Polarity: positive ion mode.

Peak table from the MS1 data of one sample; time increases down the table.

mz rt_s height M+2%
181.927 388 1.5e1 -
153.962 388 1.5e1 -
182.968 389 2.1e1 -
112.961 389 1.4e1 -
112.016 389 1.1e1 -
109.517 389 6.1e0 -
101.072 389 5.1e0 -
182.964 390 2.5e1 -
544.270 390 1.4e1 -
109.972 391 1.3e1 -
245.888 391 9.1e0 -
263.912 391 6.1e0 -
265.869 392 7.6e0 -
522.224 393 1.2e1 -
116.970 394 1.8e1 -
155.010 394 7.1e0 -
286.916 394 3.3e0 -
497.169 394 3.0e0 -
101.261 394 3.0e0 -
112.020 396 3.1e1 -
100.962 396 2.4e1 -
130.967 396 2.0e1 -
397.047 396 1.3e1 -
111.522 397 1.0e1 -
142.962 397 9.6e0 -
171.152 397 7.1e0 -
147.948 398 1.8e1 -
141.990 398 1.5e1 -
297.087 399 1.5e1 -
415.152 399 1.0e1 -
161.972 399 7.8e0 -
128.033 399 7.6e0 -
153.967 400 1.2e1 -
102.507 400 1.1e1 -
223.986 401 7.1e0 -
135.939 401 4.1e0 -
736.307 402 1.7e1 -
185.930 402 1.6e1 -
111.969 402 6.1e0 -
308.096 403 1.6e1 -
391.298 403 1.3e1 -
159.971 403 1.1e1 -
103.966 403 1.0e1 -
439.763 403 6.1e0 -
114.971 404 2.2e1 -
267.909 404 1.2e1 -
178.995 405 1.9e1 -
181.930 405 1.4e1 -
155.974 405 1.1e1 -
158.012 406 1.1e1 -
102.511 406 1.1e1 -
108.517 406 1.0e1 -
110.975 406 8.1e0 -
109.515 406 5.1e0 -
195.996 406 4.1e0 -
105.965 406 3.0e0 -
211.434 408 8.1e0 -
296.876 408 7.1e0 -
260.892 408 6.1e0 -
439.774 408 4.1e0 -
543.141 409 4.1e0 -
453.811 409 4.1e0 -
149.934 410 8.3e0 -
179.997 410 5.1e0 -
112.960 411 1.6e1 -
223.068 411 8.1e0 -
236.944 411 8.1e0 -
207.081 412 3.1e1 -
157.000 412 1.1e1 -
102.012 412 7.7e0 -
100.230 412 4.4e0 -
135.976 413 2.2e1 -
158.003 413 1.6e1 -
185.926 413 1.6e1 -
128.033 413 6.7e0 -
101.048 413 4.1e0 -
126.971 414 1.1e1 -
144.975 414 1.1e1 -
273.080 415 2.4e1 -
100.964 415 1.8e1 -
184.931 415 1.8e1 -
183.928 415 1.3e1 -
187.933 416 2.1e1 -
142.992 417 2.1e1 -
184.925 418 1.7e1 -
189.933 418 9.6e0 -
121.963 420 6.1e0 -
243.891 421 2.0e1 -
737.329 421 6.1e0 -
105.963 421 4.1e0 -
158.008 422 1.4e1 -
223.073 422 5.1e0 -
159.972 424 1.1e1 -
102.008 424 1.1e1 -
621.269 424 1.0e1 -
155.970 424 1.0e1 -
124.962 425 1.5e1 -
147.938 425 1.4e1 -
111.522 425 1.0e1 -
163.042 426 2.2e1 -
108.966 426 1.6e1 -
110.979 426 1.3e1 -
718.270 426 6.1e0 -
110.957 426 4.1e0 -
105.963 426 4.1e0 -
135.974 427 2.4e1 -
102.508 427 1.3e1 -
116.977 429 1.1e1 -
300.867 429 1.1e1 -
211.433 429 9.1e0 -
156.972 431 1.4e1 -
267.905 431 1.1e1 -
183.926 431 8.1e0 -
299.083 431 4.1e0 -
100.651 431 3.0e0 -
142.996 432 2.2e1 -
185.928 432 1.6e1 -
184.933 432 1.6e1 -
185.990 432 1.3e1 -
113.017 432 8.1e0 -
100.353 432 5.1e0 -
149.939 433 1.4e1 -
182.969 434 3.0e1 -
159.967 434 1.1e1 -
126.971 434 9.1e0 -
245.888 434 8.1e0 -
171.148 435 7.1e0 -
102.953 435 5.1e0 -
291.899 436 9.1e0 -
256.913 437 3.0e0 -
154.971 438 3.2e1 -
112.958 438 2.1e1 -
178.993 438 2.1e1 -
119.964 438 1.8e1 -
308.091 438 8.7e0 -
110.957 438 7.5e0 -
155.975 438 7.1e0 -
102.016 438 7.1e0 -
226.183 439 1.3e1 -
181.926 439 1.2e1 -
171.156 439 7.1e0 -
518.709 439 5.1e0 -
130.970 440 1.8e1 -
189.931 440 1.2e1 -
391.286 440 9.1e0 -
108.967 441 2.1e1 -
153.963 441 1.7e1 -
297.090 441 1.5e1 -
111.972 441 6.1e0 -
100.195 441 4.1e0 -
185.994 442 9.1e0 -
113.017 442 8.1e0 -
444.852 442 5.7e0 -
182.965 443 2.7e1 -
211.429 443 6.1e0 -
100.147 443 3.0e0 -
546.670 443 3.0e0 -
102.511 444 1.8e1 -
102.011 444 1.1e1 -
250.864 444 1.0e1 -
109.516 444 6.1e0 -
109.970 445 2.1e1 -
128.034 445 7.1e0 -
121.960 445 5.1e0 -
154.967 446 2.3e1 -
111.519 446 2.3e1 -
112.961 446 1.4e1 -
126.974 446 1.2e1 -
267.894 447 1.4e1 -
308.098 447 7.6e0 -
259.856 447 7.1e0 -
165.989 447 7.1e0 -
241.888 448 1.3e1 -
108.519 448 1.2e1 -
100.735 448 3.0e0 -
114.965 449 2.3e1 -
100.960 450 1.8e1 -
220.087 451 2.8e1 -
306.884 452 1.0e1 -
211.433 452 8.1e0 -
149.025 452 5.1e0 -
100.590 452 4.1e0 -
182.968 453 2.4e1 -
128.956 453 2.1e1 -
272.877 453 8.1e0 -
184.926 454 1.8e1 -
181.930 454 1.7e1 -
512.698 454 4.1e0 -
182.963 455 2.6e1 -
243.894 455 1.7e1 -
295.893 455 9.1e0 -
113.015 455 7.1e0 -
139.989 456 3.1e1 -
111.519 456 1.2e1 -
112.018 457 3.1e1 -
183.932 457 1.3e1 -
110.979 457 1.2e1 -
304.856 457 1.1e1 -
101.074 457 9.1e0 -
391.292 458 1.2e1 -
252.862 458 8.1e0 -
161.973 458 7.9e0 -
223.995 459 1.2e1 -
109.516 459 7.1e0 -
165.984 460 6.1e0 -
124.962 461 1.2e1 -
236.939 462 7.2e0 -
142.992 463 2.4e1 -
130.969 463 2.0e1 -
302.858 463 1.3e1 -
119.963 464 2.0e1 -
158.007 464 1.8e1 -
293.883 464 9.1e0 -
281.058 466 1.5e1 -
153.131 466 9.1e0 -
128.954 467 2.0e1 -
108.515 467 9.1e0 -
110.983 467 8.1e0 -
112.960 468 2.4e1 -
101.071 468 9.1e0 -
149.028 468 5.1e0 -
482.844 470 4.1e0 -
185.925 471 2.3e1 -
184.927 471 1.7e1 -
111.523 471 1.2e1 -
106.911 471 3.4e0 -
178.996 472 2.2e1 -
185.929 472 2.0e1 -
126.970 472 1.1e1 -
256.856 472 8.1e0 -
208.947 473 5.1e0 -
243.889 474 1.6e1 -
285.918 474 8.1e0 -
179.991 474 7.1e0 -
182.969 475 2.7e1 -
267.901 475 1.6e1 -
185.988 475 1.0e1 -
156.995 476 9.1e0 -
135.972 477 2.5e1 -
304.857 477 1.0e1 -
118.970 477 7.7e0 -
171.146 477 6.1e0 -
108.966 478 2.2e1 -
142.995 478 2.1e1 -
114.972 478 1.8e1 -
149.938 478 1.3e1 -
236.946 480 7.1e0 -
100.186 481 5.2e0 -
153.129 481 5.1e0 -
101.237 481 4.1e0 -
147.946 482 2.2e1 -
300.863 482 1.1e1 -
103.967 482 9.9e0 -
161.970 482 8.1e0 -
331.837 482 4.1e0 -
211.436 483 1.3e1 -
124.957 483 1.1e1 -
297.091 484 1.6e1 -
250.872 484 1.3e1 -
306.893 484 8.1e0 -
100.134 484 3.0e0 -
153.964 485 1.9e1 -
272.877 485 9.1e0 -
159.974 485 7.7e0 -
178.993 486 2.0e1 -
108.518 486 1.3e1 -
300.880 488 1.1e1 -
263.882 488 6.1e0 -
243.890 489 2.2e1 -
149.026 489 1.1e1 -
976.357 489 3.0e0 -
159.969 490 1.3e1 -
182.966 491 2.8e1 -
101.077 492 9.2e0 -
156.990 493 1.7e1 -
291.891 493 1.5e1 -
158.006 493 1.1e1 -
113.016 493 6.1e0 -
100.072 493 4.1e0 -
109.973 494 1.3e1 -
147.956 494 1.3e1 -
161.974 494 8.1e0 -
114.976 495 1.0e1 -
144.966 495 9.7e0 -
313.917 495 9.5e0 -
228.201 496 1.9e1 -
112.958 496 1.6e1 -
101.152 496 3.0e0 -
145.929 497 1.7e1 -
119.962 498 1.5e1 -
184.929 498 1.4e1 -
159.964 498 1.0e1 -
110.978 498 9.1e0 -
149.987 498 5.9e0 -
260.898 499 7.9e0 -
187.929 500 2.8e1 -
100.964 500 2.5e1 -
119.959 500 1.4e1 -
155.977 500 1.1e1 -
124.960 501 1.1e1 -
298.086 501 5.1e0 -
391.302 502 1.1e1 -
199.140 503 1.9e1 -
158.008 503 1.5e1 -
170.106 504 5.9e0 -
185.932 505 1.7e1 -
182.131 505 1.2e1 -
128.956 506 1.9e1 -
223.070 506 1.8e1 -
336.036 506 1.1e1 -
223.989 506 9.1e0 -
102.016 506 9.1e0 -
301.865 506 8.1e0 -
202.421 506 7.1e0 -
155.969 506 6.1e0 -
112.963 507 2.0e1 -
119.965 507 1.3e1 -
178.997 508 1.7e1 -
124.964 508 1.6e1 -
302.859 509 1.3e1 -
443.789 509 4.1e0 -
109.518 509 4.1e0 -
135.975 510 2.4e1 -
243.891 511 1.9e1 -
147.951 511 1.4e1 -
153.961 511 1.3e1 -
101.075 512 1.2e1 -
142.966 512 1.2e1 -
103.966 512 8.1e0 -
163.965 512 4.1e0 -
515.192 513 1.4e1 -
110.980 513 8.1e0 -
436.780 513 3.0e0 -
554.254 514 2.3e1 -
291.846 514 1.0e1 -
250.872 514 7.1e0 -
244.889 515 8.1e0 -
515.684 515 7.1e0 -
128.033 515 6.1e0 -
112.959 516 1.7e1 -
297.093 516 1.3e1 -
181.929 516 1.3e1 -
325.231 516 6.1e0 -
149.026 516 5.7e0 -
182.967 517 2.7e1 -
185.925 517 1.7e1 -
119.962 517 1.5e1 -
146.066 517 5.1e0 -
135.971 518 2.2e1 -
126.972 518 1.5e1 -
114.080 518 3.0e0 -
183.932 519 1.3e1 -
161.979 519 7.1e0 -
241.891 520 1.2e1 -
112.020 521 3.1e1 -
142.995 521 2.4e1 -
111.521 521 1.5e1 -
184.929 522 2.4e1 -
100.959 522 1.8e1 -
100.759 522 5.1e0 -
297.085 523 1.5e1 -
295.893 523 8.1e0 -
313.910 524 9.1e0 -
133.931 524 5.1e0 -
118.963 525 1.3e1 -
304.861 525 9.1e0 -
284.917 525 7.1e0 -
100.364 525 5.4e0 -
102.958 527 1.0e1 -
161.972 527 9.1e0 -
174.956 527 4.1e0 -
153.963 528 1.7e1 -
434.162 530 3.0e1 -
126.976 530 8.9e0 -
178.995 531 1.9e1 -
116.972 531 1.8e1 -
184.931 531 1.6e1 -
130.968 531 1.3e1 -
153.131 531 1.1e1 -
434.669 531 1.0e1 -
182.966 532 3.0e1 -
112.962 532 1.5e1 -
124.961 532 1.3e1 -
185.992 532 7.9e0 -
109.514 532 5.1e0 -
109.971 533 1.9e1 -
155.975 533 9.0e0 -
118.962 534 1.1e1 -
103.963 534 1.0e1 -
128.954 535 2.0e1 -
241.889 535 1.4e1 -
435.166 535 1.2e1 -
296.880 535 8.1e0 -
111.977 535 5.1e0 -
108.964 536 1.6e1 -
306.892 536 1.3e1 -
181.933 537 1.6e1 -
189.932 537 1.5e1 -
385.177 539 1.1e1 -
325.243 540 1.1e1 -
